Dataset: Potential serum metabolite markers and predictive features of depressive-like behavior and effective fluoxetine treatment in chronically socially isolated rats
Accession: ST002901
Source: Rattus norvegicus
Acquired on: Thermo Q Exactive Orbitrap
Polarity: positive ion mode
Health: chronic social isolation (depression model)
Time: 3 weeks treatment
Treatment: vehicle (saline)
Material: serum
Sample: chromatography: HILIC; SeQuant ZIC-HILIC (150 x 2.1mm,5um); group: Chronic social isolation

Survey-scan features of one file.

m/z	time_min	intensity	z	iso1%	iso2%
362.3253	4.37	2.5e5	1	20	-
214.2526	4.37	1.9e5	-	-	-
146.0598	4.37	1.3e5	-	-	-
242.0113	4.37	1.1e5	-	-	-
235.0891	4.37	1.0e5	-	-	-
120.0806	4.37	8.0e4	-	-	-
132.0805	4.37	7.0e4	-	-	-
63.2739	4.37	6.9e4	-	-	-
83.0401	4.37	6.6e4	-	-	-
180.0473	4.37	5.0e4	-	-	-
211.1075	4.37	4.4e4	-	-	-
627.5325	4.37	3.9e4	-	-	-
131.0727	4.37	3.0e4	-	-	-
86.0234	4.37	3.0e4	-	-	-
327.0678	4.37	2.9e4	-	-	-
83.0792	4.37	2.9e4	-	-	-
103.0630	4.37	2.8e4	-	-	-
149.1072	4.37	2.1e4	-	-	-
168.0614	4.37	1.7e4	-	-	-
137.0456	4.43	1.9e5	-	-	-
236.0217	4.43	1.5e5	-	-	-
251.0766	4.43	1.2e5	-	-	-
233.1124	4.43	1.0e5	-	-	-
304.1283	4.43	9.3e4	-	-	-
217.0562	4.43	8.8e4	-	-	-
174.0506	4.43	8.5e4	-	-	-
253.0484	4.43	8.3e4	-	-	-
305.0859	4.43	8.0e4	-	-	-
83.0666	4.43	6.5e4	-	-	-
240.1955	4.43	5.2e4	-	-	-
293.1309	4.43	2.9e4	-	-	-
175.1309	4.43	1.9e4	-	-	-
168.0652	4.48	7.0e5	1	9	-
150.0547	4.48	6.8e5	1	8	-
74.0963	4.48	5.4e5	-	-	-
132.0442	4.48	2.2e5	-	-	-
423.2300	4.48	1.7e5	-	-	-
229.1181	4.48	1.1e5	-	-	-
178.1335	4.48	9.7e4	-	-	-
265.1284	4.48	7.5e4	-	-	-
